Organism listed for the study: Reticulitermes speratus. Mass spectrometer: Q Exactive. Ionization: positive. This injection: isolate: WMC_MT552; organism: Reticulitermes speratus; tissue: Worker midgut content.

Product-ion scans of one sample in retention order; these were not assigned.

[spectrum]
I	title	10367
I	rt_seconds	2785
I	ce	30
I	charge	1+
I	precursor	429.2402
mass;intensity
71.0825;36
122.9642;42
287.8909;49
327.0783;100

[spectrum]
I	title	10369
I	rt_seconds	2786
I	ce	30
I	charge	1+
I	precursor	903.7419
mass;intensity
159.9440;26
230.2046;28
389.0039;31
489.0793;29
601.4163;31
601.5120;46
641.7004;38
699.8678;31
903.7355;100

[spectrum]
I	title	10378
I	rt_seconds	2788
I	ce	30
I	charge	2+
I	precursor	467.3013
mass;intensity
73.0292;8
78.9055;7
80.0552;9
80.3881;6
80.9813;6
83.9671;6
87.0448;15
89.0605;100
91.5950;21
94.7385;6
100.8016;6
102.0684;9
124.0809;9
133.0863;97
134.5511;7
177.1128;33
226.2543;7
358.6791;8
567.4452;7
591.9382;8

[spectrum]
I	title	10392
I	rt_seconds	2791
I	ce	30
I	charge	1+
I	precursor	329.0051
mass;intensity
98.9848;100
159.0419;9
174.9928;8
176.9898;5
184.9698;16
227.0173;7

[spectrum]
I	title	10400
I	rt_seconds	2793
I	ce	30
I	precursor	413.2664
mass;intensity
208.9552;10
226.9675;23
251.0039;78
257.1676;8
269.0145;100
287.0247;13
311.0610;50
413.2658;11

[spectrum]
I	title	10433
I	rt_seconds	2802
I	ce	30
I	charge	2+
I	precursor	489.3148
mass;intensity
70.2816;6
73.0291;8
80.0553;7
87.0450;10
89.0606;100
91.5944;22
102.0682;10
103.7143;6
124.0813;9
131.0714;7
133.0861;61
177.1128;16
181.3006;7
198.8027;7
317.8830;6
327.2516;7
453.6210;7
491.2918;6
497.8442;7
531.0826;7
535.0859;7
951.8932;7

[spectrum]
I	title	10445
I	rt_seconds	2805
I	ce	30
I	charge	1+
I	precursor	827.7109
mass;intensity
91.9819;48
118.0398;41
121.0024;43
367.9208;54
523.4734;62
827.7057;100

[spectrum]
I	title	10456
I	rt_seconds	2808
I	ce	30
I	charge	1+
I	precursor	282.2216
mass;intensity
54.0808;4
60.0183;4
110.1250;5
135.9458;10
153.9559;6
225.0433;8
282.2221;100

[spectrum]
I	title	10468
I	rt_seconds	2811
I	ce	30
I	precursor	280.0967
mass;intensity
57.0708;8
118.9432;9
135.9457;35
136.9539;8
149.0237;100
150.0273;16
153.9563;23
160.9897;12
177.9924;9
179.0007;19
191.0708;5
196.0029;8
205.0163;5
209.0814;7
221.0477;8

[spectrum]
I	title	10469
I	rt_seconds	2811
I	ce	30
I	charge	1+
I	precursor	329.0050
mass;intensity
98.9848;100
159.0422;11
174.9926;9
176.9901;4
184.9695;11

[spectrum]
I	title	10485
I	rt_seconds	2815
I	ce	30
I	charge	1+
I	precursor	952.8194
mass;intensity
67.0549;53
69.0707;100
81.0706;71
95.0860;60
96.0576;49
97.1019;56
100.0318;51
109.1017;99
121.1019;67
266.9689;64

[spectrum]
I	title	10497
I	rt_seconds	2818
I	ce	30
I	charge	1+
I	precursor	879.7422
mass;intensity
66.9058;13
81.0703;16
99.9210;14
121.1021;16
392.7328;18
486.7489;16
517.8596;15
556.7432;17
573.4562;24
575.5028;24
597.4865;29
639.7798;18
683.4459;15
862.3099;18
879.7374;100

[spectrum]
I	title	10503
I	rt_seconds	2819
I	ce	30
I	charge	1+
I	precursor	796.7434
mass;intensity
57.0709;66
71.0862;85
78.1071;34
95.0862;62
109.1020;44
290.2795;40
413.4202;49
523.4707;100
577.3553;40
580.6533;51

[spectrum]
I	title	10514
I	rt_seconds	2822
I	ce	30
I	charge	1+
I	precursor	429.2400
mass;intensity
51.2922;27
58.7898;25
59.8828;24
60.0017;28
61.2810;28
66.1570;30
67.2062;29
68.1386;28
91.5904;98
91.5966;62
118.8329;31
120.7087;28
136.7906;35
152.3868;34
165.6061;34
327.0794;100
333.0093;33

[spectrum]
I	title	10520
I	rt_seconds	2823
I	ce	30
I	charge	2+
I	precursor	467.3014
mass;intensity
73.0293;12
79.5611;9
80.0555;8
83.4191;8
84.3090;7
87.0447;24
89.0607;99
89.2893;7
91.5918;56
133.0862;100
134.0901;11
150.1514;8
177.1129;29
199.1261;14
221.1389;11
459.5053;10
639.5480;10
780.0571;9

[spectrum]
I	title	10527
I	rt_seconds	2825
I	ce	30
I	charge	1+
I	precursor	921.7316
mass;intensity
198.9694;100
228.2168;80
295.2044;73
452.7732;77

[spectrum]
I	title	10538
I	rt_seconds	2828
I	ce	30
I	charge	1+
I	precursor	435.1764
mass;intensity
53.8932;20
57.0344;51
75.0449;46
93.0557;100
112.8966;21
132.0451;36
218.1558;20
384.6812;20

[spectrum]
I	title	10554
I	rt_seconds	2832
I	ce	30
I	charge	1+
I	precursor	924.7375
mass;intensity
85.8776;26
91.5892;45
91.5954;100
104.0398;19
110.5445;20
300.9980;21
400.6126;24

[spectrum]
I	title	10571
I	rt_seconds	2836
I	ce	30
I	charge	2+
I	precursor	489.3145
mass;intensity
79.0472;10
80.0552;18
84.1133;10
87.0447;13
89.0606;100
91.5918;40
94.2593;11
105.0731;10
127.0630;10
132.4516;10
133.0863;91
135.2006;11
177.1128;28
222.9693;10
230.4187;12
252.9465;11
276.1298;11
282.4442;10
327.2546;20
429.7276;12
500.7483;12
505.9310;11

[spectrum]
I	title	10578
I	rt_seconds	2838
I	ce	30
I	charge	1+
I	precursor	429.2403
mass;intensity
163.0710;37
213.0904;38
271.8400;40
327.0788;100

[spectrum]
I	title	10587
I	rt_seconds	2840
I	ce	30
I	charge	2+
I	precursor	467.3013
mass;intensity
73.0291;17
73.0658;8
80.0553;15
87.0447;13
89.0604;100
91.5949;47
102.0690;14
107.0704;9
120.4839;8
133.0863;66
149.1175;16
154.4612;9
155.0996;8
169.6542;8
177.1123;25
177.7786;10
197.8314;8
324.1590;9
370.5803;9
381.1451;9
681.5161;10
781.0281;9

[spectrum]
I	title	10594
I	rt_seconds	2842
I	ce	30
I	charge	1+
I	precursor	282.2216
mass;intensity
66.9890;4
134.0981;5
225.0425;7
282.2218;100

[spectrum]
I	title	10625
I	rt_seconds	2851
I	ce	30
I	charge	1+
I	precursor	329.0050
mass;intensity
98.9847;100
159.0422;8
174.9924;9
176.9899;4
184.9696;14

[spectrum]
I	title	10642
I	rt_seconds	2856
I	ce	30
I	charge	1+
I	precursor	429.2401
mass;intensity
52.8926;35
90.9772;40
104.0850;35
114.8942;45
264.7665;42
296.2164;38
327.0787;100
328.0807;54

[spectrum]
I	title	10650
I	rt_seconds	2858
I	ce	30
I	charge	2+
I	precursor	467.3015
mass;intensity
73.0289;12
74.3914;7
87.0446;18
87.8124;7
89.0606;100
91.5906;17
91.5964;17
102.0681;12
124.0809;17
133.0862;87
155.0981;8
177.1129;22
183.8853;8
183.9360;7
235.4600;8
336.4356;8
349.5223;8
385.2551;8
508.5840;9
515.3181;9
777.7618;10
925.8776;9

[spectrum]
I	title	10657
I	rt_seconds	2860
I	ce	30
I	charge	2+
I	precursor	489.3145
mass;intensity
73.0292;12
81.9820;7
89.0606;100
91.5932;41
109.2730;9
133.0862;69
177.1126;26
250.9506;9
306.7369;9
327.2554;10
370.4167;10
676.9983;11
745.2765;10
968.9943;14

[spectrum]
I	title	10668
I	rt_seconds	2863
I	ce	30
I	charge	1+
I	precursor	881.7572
mass;intensity
97.1363;26
350.7837;30
449.3216;36
489.5415;28
790.0178;38
868.5944;33
881.7531;100

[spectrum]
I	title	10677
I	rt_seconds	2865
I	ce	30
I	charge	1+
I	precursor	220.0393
mass;intensity
71.0501;38
86.0314;29
87.0448;37
90.9775;100
101.0603;30
103.0396;65
115.0761;42
119.0864;30
135.9461;37
136.9542;36
141.0230;32
153.9562;45
205.1594;56
216.1046;38

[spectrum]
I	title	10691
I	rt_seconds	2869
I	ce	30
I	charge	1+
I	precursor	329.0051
mass;intensity
98.9849;100
159.0423;6
174.9925;8
184.9699;13

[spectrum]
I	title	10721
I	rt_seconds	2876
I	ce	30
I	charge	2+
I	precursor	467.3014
mass;intensity
87.0446;11
87.8026;9
89.0607;100
91.5922;71
102.0682;16
124.0812;20
132.4719;9
133.0866;67
162.9037;10
177.1132;27
272.3136;9

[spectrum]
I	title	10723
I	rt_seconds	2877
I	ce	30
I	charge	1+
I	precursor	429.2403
mass;intensity
78.9739;61
93.9607;65
115.1476;64
327.0774;100

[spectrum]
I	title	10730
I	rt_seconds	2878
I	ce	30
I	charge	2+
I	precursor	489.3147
mass;intensity
80.0552;23
87.0450;12
89.0606;100
91.5925;98
102.0682;14
114.8946;12
115.9428;12
124.0812;19
133.0866;96
146.7311;14
177.1128;39
180.7510;13
192.4946;13
199.1274;13
270.4544;13
432.8526;13
654.0031;13

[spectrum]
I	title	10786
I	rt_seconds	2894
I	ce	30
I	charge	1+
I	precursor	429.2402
mass;intensity
67.9438;28
120.9575;33
121.8626;29
327.0773;100

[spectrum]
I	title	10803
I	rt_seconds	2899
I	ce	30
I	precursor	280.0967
mass;intensity
57.0708;6
118.9430;10
130.9794;4
135.9457;33
136.9537;7
149.0236;100
150.0270;17
153.9563;23
160.9897;13
162.9693;5
177.9927;9
179.0004;17
191.0711;5
196.0031;6
205.0160;6
209.0813;7
221.0473;8

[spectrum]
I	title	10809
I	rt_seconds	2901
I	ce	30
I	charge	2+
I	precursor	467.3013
mass;intensity
65.3162;9
73.0293;12
76.6758;8
89.0605;100
91.5897;18
91.5955;24
102.0682;17
106.7158;8
111.0725;10
112.3065;10
130.7999;11
133.0862;55
150.3744;10
159.2835;9
177.1125;28
199.4742;9
221.1380;13
419.1887;9
541.1918;9
579.1508;11
682.7704;12
723.5842;12

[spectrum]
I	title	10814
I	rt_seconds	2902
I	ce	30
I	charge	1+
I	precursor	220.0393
mass;intensity
58.8895;43
87.0448;67
90.9770;55
95.0863;56
99.0447;59
101.0600;86
103.0397;70
109.0221;47
123.0807;57
135.9457;83
136.9536;89
141.0899;49
153.9563;57
157.2033;52
197.9805;56
204.0171;57
205.1591;100

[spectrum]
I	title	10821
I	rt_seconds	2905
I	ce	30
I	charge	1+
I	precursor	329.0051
mass;intensity
98.9848;100
159.0420;10
174.9922;9
176.9895;4
184.9698;18
227.0174;5

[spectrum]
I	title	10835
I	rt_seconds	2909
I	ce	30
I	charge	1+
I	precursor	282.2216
mass;intensity
57.0708;3
200.0731;4
224.2826;4
247.2401;5
282.2218;100

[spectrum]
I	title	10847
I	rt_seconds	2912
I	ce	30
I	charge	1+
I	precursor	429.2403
mass;intensity
130.9792;46
192.0706;49
290.8936;50
327.0778;100

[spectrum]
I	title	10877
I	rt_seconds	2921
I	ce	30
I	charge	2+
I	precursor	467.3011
mass;intensity
73.1804;10
80.0553;10
87.0449;18
89.0605;100
91.5898;19
91.5957;23
102.0684;10
124.0815;10
133.0863;99
177.1127;26
222.4625;11
222.8430;10
323.4025;12
404.3745;10
435.5133;11
520.1127;10
591.4734;11
879.3710;11

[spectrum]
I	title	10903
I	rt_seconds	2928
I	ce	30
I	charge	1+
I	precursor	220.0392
mass;intensity
50.9699;41
59.0500;74
66.0775;46
71.0499;71
87.0448;100
90.9774;89
103.0395;65
118.0156;49
118.9426;78
135.9462;49
136.9538;65
153.9556;70
161.0963;56
172.8012;52
183.8197;50
201.1626;52
205.1596;92

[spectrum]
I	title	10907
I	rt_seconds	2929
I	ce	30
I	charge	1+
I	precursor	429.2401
mass;intensity
143.1140;39
256.0985;36
322.3146;32
327.0787;100

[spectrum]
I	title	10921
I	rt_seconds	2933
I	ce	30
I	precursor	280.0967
mass;intensity
57.0708;9
118.9429;10
135.9457;36
136.9539;8
149.0236;100
150.0269;17
153.9563;24
160.9900;12
162.9687;4
177.9924;9
179.0004;20
196.0032;8
205.0160;6
209.0814;8
221.0470;10

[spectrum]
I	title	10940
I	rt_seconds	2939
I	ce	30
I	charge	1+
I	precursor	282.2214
mass;intensity
58.0127;3
101.0594;5
149.0240;5
180.0179;4
221.0751;5
225.0445;9
239.0961;5
282.2217;100

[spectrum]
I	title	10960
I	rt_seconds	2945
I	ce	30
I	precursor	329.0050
mass;intensity
98.9847;100
159.0423;8
174.9926;8
184.9695;12

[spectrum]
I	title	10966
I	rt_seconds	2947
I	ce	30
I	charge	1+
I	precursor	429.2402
mass;intensity
88.8825;40
93.0950;36
108.1183;47
178.7869;40
327.0783;100
351.0116;55
403.6511;45

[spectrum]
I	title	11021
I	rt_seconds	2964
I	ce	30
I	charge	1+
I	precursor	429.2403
mass;intensity
50.9555;33
135.0415;41
149.0526;42
278.7011;43
309.9260;46
312.1031;44
327.0780;100

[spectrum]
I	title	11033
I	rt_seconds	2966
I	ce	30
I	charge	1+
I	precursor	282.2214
mass;intensity
71.0694;4
83.0300;4
83.0864;5
97.1016;5
111.1169;5
138.8887;5
225.0445;6
240.0970;6
252.2256;5
282.2219;100

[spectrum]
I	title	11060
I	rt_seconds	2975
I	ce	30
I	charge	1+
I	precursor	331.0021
mass;intensity
98.9847;100
100.9210;4
125.9610;4
154.9273;4
159.0424;10
174.9928;5
245.2584;5

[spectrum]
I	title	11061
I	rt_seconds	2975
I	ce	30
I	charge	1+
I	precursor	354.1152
mass;intensity
76.0821;66
89.0227;71
92.8696;79
118.9915;75
226.9655;100

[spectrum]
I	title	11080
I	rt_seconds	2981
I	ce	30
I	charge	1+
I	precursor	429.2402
mass;intensity
50.0280;29
52.9167;29
73.9650;32
119.9710;42
174.2155;37
223.0936;38
327.0765;100

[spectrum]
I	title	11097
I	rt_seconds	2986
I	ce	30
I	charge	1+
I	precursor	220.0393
mass;intensity
53.9190;30
63.0072;34
87.0448;51
90.9772;43
99.0448;35
101.0604;52
103.0398;100
126.1392;38
135.9456;52
136.9533;65
141.0919;40
153.9567;43
205.1587;57

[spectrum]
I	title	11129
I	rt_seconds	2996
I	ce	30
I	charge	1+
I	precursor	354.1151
mass;intensity
62.9526;60
69.0708;67
101.0600;73
269.0154;100
328.0435;92

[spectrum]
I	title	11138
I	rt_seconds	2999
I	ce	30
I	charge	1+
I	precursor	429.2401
mass;intensity
55.5131;30
55.5910;27
55.6253;31
80.6299;31
91.5920;61
137.0475;37
149.3333;34
162.5883;37
327.0782;100

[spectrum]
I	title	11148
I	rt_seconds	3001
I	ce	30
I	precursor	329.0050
mass;intensity
98.9848;100
159.0418;10
174.9929;9
184.9693;15
227.0160;4

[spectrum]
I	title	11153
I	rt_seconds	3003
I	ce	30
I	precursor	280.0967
mass;intensity
57.0708;7
118.9430;7
135.9457;34
136.9539;8
149.0237;100
150.0271;18
153.9562;23
160.9897;12
177.9925;8
179.0006;18
191.0708;5
196.0033;7
205.0161;5
209.0815;5
221.0474;8

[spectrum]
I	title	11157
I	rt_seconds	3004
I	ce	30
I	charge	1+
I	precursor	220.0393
mass;intensity
87.0447;84
103.0395;100
126.8374;52
136.9531;79
141.0919;52
179.0006;57
205.1588;93

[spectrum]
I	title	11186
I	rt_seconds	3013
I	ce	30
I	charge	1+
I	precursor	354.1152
mass;intensity
51.5230;27
91.5933;100
93.0943;32
269.0156;37

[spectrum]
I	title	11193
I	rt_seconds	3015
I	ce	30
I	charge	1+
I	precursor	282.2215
mass;intensity
108.1486;4
108.9807;4
135.9446;5
151.0287;4
153.9568;5
225.0438;6
282.2220;100

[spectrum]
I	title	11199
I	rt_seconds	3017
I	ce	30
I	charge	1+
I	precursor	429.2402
mass;intensity
60.0352;22
100.9816;27
136.0333;28
327.0784;100
345.3775;40

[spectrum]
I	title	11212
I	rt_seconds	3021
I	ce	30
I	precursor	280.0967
mass;intensity
57.0709;8
118.9430;10
135.9457;38
136.9542;7
149.0237;100
150.0272;18
153.9562;24
160.9901;15
162.9696;4
177.9924;9
179.0007;20
191.0704;5
196.0034;6
205.0161;5
209.0814;8
221.0472;10

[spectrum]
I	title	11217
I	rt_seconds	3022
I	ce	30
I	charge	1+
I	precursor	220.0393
mass;intensity
59.0501;47
90.9772;42
93.1088;46
99.0447;41
103.0396;100
110.8406;40
118.9431;62
123.0810;49
136.9539;87
137.0385;46
155.9336;72
203.1439;46
205.1588;74

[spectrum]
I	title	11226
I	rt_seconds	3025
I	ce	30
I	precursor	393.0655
mass;intensity
57.0707;12
71.0864;15
72.0895;5
149.0237;100
150.0270;58
151.0291;9
167.0339;9
168.0378;5
209.0811;7
248.9151;6
266.9259;5
